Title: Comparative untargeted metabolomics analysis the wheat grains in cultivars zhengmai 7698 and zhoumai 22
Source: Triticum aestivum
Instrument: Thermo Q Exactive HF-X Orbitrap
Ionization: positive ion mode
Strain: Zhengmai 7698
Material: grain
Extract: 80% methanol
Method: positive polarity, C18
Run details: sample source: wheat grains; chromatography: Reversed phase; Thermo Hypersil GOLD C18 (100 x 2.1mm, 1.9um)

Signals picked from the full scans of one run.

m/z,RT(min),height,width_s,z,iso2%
356.8375,1.27,6.0e6,2,-,-
497.1442,1.27,5.9e6,3,-,-
417.9220,1.27,5.1e6,3,-,-
528.9447,1.27,4.8e6,3,-,-
325.0396,1.27,4.5e6,2,-,-
214.8501,1.27,4.2e6,3,-,-
427.0762,1.27,4.0e6,4,-,-
259.9854,1.27,4.0e6,3,-,-
321.8453,1.27,3.7e6,2,-,-
266.1599,1.28,2.4e7,3,1,-
155.0428,1.28,1.3e7,4,-,-
174.8961,1.28,1.3e7,3,-,-
517.0123,1.28,1.2e7,3,1,16
254.0191,1.28,9.8e6,4,-,-
291.9750,1.28,9.3e6,3,-,-
723.1956,1.28,8.8e6,3,1,13
209.9567,1.28,8.2e6,3,-,-
379.9661,1.28,7.2e6,3,-,-
513.1230,1.28,7.1e6,3,1,-
439.0385,1.28,5.6e6,3,-,-
152.0707,1.28,5.4e6,2,-,-
344.9057,1.28,5.2e6,3,-,-
395.0589,1.28,4.2e6,4,-,-
418.1555,1.28,4.1e6,4,-,-
392.0392,1.28,3.9e6,3,-,-
448.1662,1.28,3.5e6,3,-,-
148.0601,1.29,1.4e7,2,-,-
461.0458,1.29,6.1e6,4,-,-
185.0325,1.29,5.6e6,3,-,-
707.2217,1.29,4.9e6,4,1,-
501.0386,1.29,4.1e6,3,-,-
293.0270,1.29,3.6e6,4,-,-
476.1608,1.30,1.9e7,3,1,-
216.0633,1.30,1.1e7,4,-,-
335.0737,1.30,7.5e6,3,-,-
322.9695,1.30,6.1e6,3,-,-
181.0708,1.30,4.7e6,4,-,-
432.1712,1.31,2.6e7,3,1,-
279.0478,1.31,1.9e7,3,1,-
441.1767,1.31,1.5e7,3,1,-
124.9999,1.31,1.2e7,4,-,-
247.0579,1.31,1.1e7,3,-,-
285.0137,1.31,1.1e7,3,-,-
293.0843,1.31,7.6e6,3,-,-
277.1395,1.31,5.8e6,4,-,-
367.1397,1.31,5.5e6,3,-,-
623.0987,1.31,4.8e6,4,1,-
105.1045,1.31,4.2e6,2,-,-
206.0554,1.31,4.0e6,5,-,-
281.0632,1.31,4.0e6,3,-,-
236.9925,1.31,3.8e6,4,-,-
189.1348,1.31,2.3e7,3,-,-
191.0319,1.31,9.2e6,3,-,-
131.0533,1.31,8.7e6,4,-,-
203.0529,1.31,8.0e6,6,-,-
383.0951,1.31,6.8e6,3,-,-
132.0657,1.31,6.5e6,3,-,-
291.1300,1.31,6.4e6,3,-,-
358.1751,1.31,4.8e6,3,-,-
272.1342,1.31,4.1e6,3,-,-
259.1073,1.31,3.7e6,3,-,-
397.0742,1.31,3.6e6,4,-,-
205.0685,1.32,2.4e7,3,-,-
183.0865,1.32,1.5e7,4,-,-
165.0759,1.32,1.4e7,4,-,-
515.2130,1.32,1.2e7,3,-,-
206.0461,1.32,1.1e7,3,-,-
175.0579,1.32,1.0e7,3,-,-
316.1169,1.32,7.0e6,2,-,-
340.0809,1.32,5.7e6,4,-,-
176.1032,1.32,5.0e6,7,-,-
263.0739,1.32,4.3e6,3,-,-
177.0621,1.32,4.1e6,5,-,-
553.1685,1.32,3.9e6,2,-,-
292.1978,1.32,3.4e6,3,-,-
331.1171,1.33,1.1e7,2,-,-
221.5105,1.33,7.4e6,2,-,-
159.0767,1.33,5.9e6,5,-,-
301.1524,1.34,9.2e6,2,-,-
339.0985,1.34,7.6e6,3,-,-
413.1446,1.34,6.9e6,2,-,-
166.0535,1.34,4.5e6,5,-,-
300.9618,1.34,4.0e6,2,-,-
117.4534,1.34,3.8e6,3,-,-
301.1427,1.34,1.1e7,3,-,-
549.2134,1.34,8.5e6,2,-,-
469.3231,1.34,8.3e6,1,-,-
118.4293,1.34,6.2e6,3,-,-
117.7446,1.34,5.6e6,5,-,-
135.0651,1.34,5.1e6,8,-,-
439.1425,1.35,2.1e7,2,1,-
564.2134,1.35,1.8e7,2,1,-
221.5133,1.35,7.2e6,3,-,-
153.0759,1.35,4.9e6,8,-,-
221.5189,1.35,8.8e6,6,-,-
236.1625,1.35,8.7e6,4,-,-
270.1008,1.35,4.9e6,3,-,-
594.2239,1.36,1.9e7,4,1,-
109.0283,1.36,1.2e7,2,-,-
814.2821,1.36,1.1e7,3,1,-
638.2096,1.36,1.1e7,4,-,-
624.2349,1.36,1.0e7,3,-,-
261.0371,1.36,5.6e6,7,-,-
799.2819,1.36,4.3e6,4,-,-
300.9647,1.36,3.5e6,2,-,-
489.1145,1.37,1.2e7,5,1,-
608.2394,1.37,1.2e7,5,1,-
122.0714,1.37,1.7e7,6,-,-
248.1131,1.37,6.7e6,5,-,-
472.1661,1.37,4.6e6,4,-,-
501.1675,1.37,4.3e6,4,-,-
483.1570,1.37,4.3e6,3,-,-
510.1509,1.37,3.8e6,7,-,-
265.1118,1.38,2.3e7,7,1,-
266.1235,1.38,1.1e7,6,-,-
462.1816,1.38,7.2e6,4,-,-
117.0550,1.38,6.5e6,17,-,-
112.0510,1.38,5.5e6,5,-,-
222.0975,1.38,5.1e6,5,-,-
263.1239,1.38,3.3e6,7,-,-
129.0660,1.38,2.5e7,2,-,-
475.1770,1.38,1.9e7,4,-,-
867.2376,1.38,1.5e7,4,1,-
144.0477,1.38,8.5e6,6,-,-
1029.2895,1.38,5.4e6,3,-,-
433.1743,1.38,3.9e6,4,-,-
457.1661,1.38,3.9e6,3,-,-
306.2024,1.38,3.5e6,4,-,-
774.2657,1.38,3.5e6,4,-,-
687.1743,1.39,8.1e6,3,-,-
1047.3019,1.39,7.9e6,3,1,-
144.0656,1.39,6.3e6,7,-,-
414.1606,1.39,6.2e6,4,-,-
196.0818,1.39,4.4e6,5,-,-
192.0868,1.39,4.2e6,6,-,-
768.2452,1.39,4.0e6,10,-,-
346.2336,1.39,3.5e6,5,-,-
191.1028,1.40,2.5e7,5,1,-
203.1505,1.40,1.5e7,11,-,-
685.2379,1.40,1.5e7,5,-,-
204.0869,1.40,1.3e7,5,-,-
241.0707,1.40,1.2e7,6,-,-
134.0812,1.40,1.2e7,5,-,-
620.2395,1.40,1.0e7,4,1,-
287.0795,1.40,9.8e6,5,-,-
446.1868,1.40,9.4e6,5,1,-
174.0763,1.40,9.1e6,7,-,-
307.1025,1.40,8.0e6,7,-,-
247.1766,1.40,7.4e6,4,-,-
276.1191,1.40,5.5e6,7,-,-
143.0815,1.40,5.3e6,6,-,-
186.1061,1.40,4.9e6,5,-,-
130.0977,1.40,4.7e6,4,-,-
175.1079,1.40,4.7e6,5,-,-
151.0390,1.40,4.6e6,8,-,-
338.1014,1.40,4.4e6,5,-,-
126.0662,1.40,4.4e6,5,-,-
255.1341,1.40,4.3e6,5,-,-
827.2209,1.40,4.3e6,3,-,-
159.0653,1.40,4.2e6,8,-,-
128.0818,1.40,4.0e6,4,-,-
695.1786,1.40,3.8e6,5,-,-
157.0973,1.40,3.8e6,6,-,-
232.1182,1.40,3.8e6,7,-,-
193.0498,1.40,3.6e6,6,-,-
179.0704,1.40,3.5e6,9,-,-
143.1179,1.41,2.6e7,5,1,-
205.1185,1.41,2.6e7,5,1,-
271.0813,1.41,2.5e7,6,1,-
342.1394,1.41,2.4e7,5,-,-
667.2283,1.41,2.4e7,5,1,-
187.1079,1.41,2.2e7,5,-,-
199.0601,1.41,2.1e7,9,-,-
124.0395,1.41,2.1e7,8,-,-
332.1340,1.41,2.0e7,5,1,-
163.0601,1.41,1.9e7,7,-,-
256.0816,1.41,1.6e7,4,-,-
179.0486,1.41,1.4e7,5,-,-
111.0443,1.41,1.4e7,9,-,-
253.0707,1.41,1.3e7,5,1,-
230.0960,1.41,1.3e7,5,1,-
141.1022,1.41,1.2e7,5,-,-
305.1344,1.41,1.2e7,5,-,-
505.1763,1.41,1.0e7,5,1,-
160.0969,1.41,1.0e7,5,-,-
139.0389,1.41,1.0e7,8,-,-
252.1090,1.41,9.9e6,6,-,-
247.0813,1.41,9.9e6,6,-,-
223.0602,1.41,9.8e6,5,-,-
220.0818,1.41,9.4e6,5,-,-
162.0761,1.41,8.9e6,6,-,-
129.0547,1.41,8.7e6,10,-,-
494.1868,1.41,8.6e6,6,1,-
458.1867,1.41,8.2e6,4,-,-
177.0547,1.41,8.1e6,8,-,-
181.0495,1.41,7.5e6,9,-,-
343.1236,1.41,7.3e6,9,-,-
186.0762,1.41,6.8e6,6,-,-
128.0707,1.41,6.6e6,8,-,-
259.0814,1.41,6.4e6,5,-,-
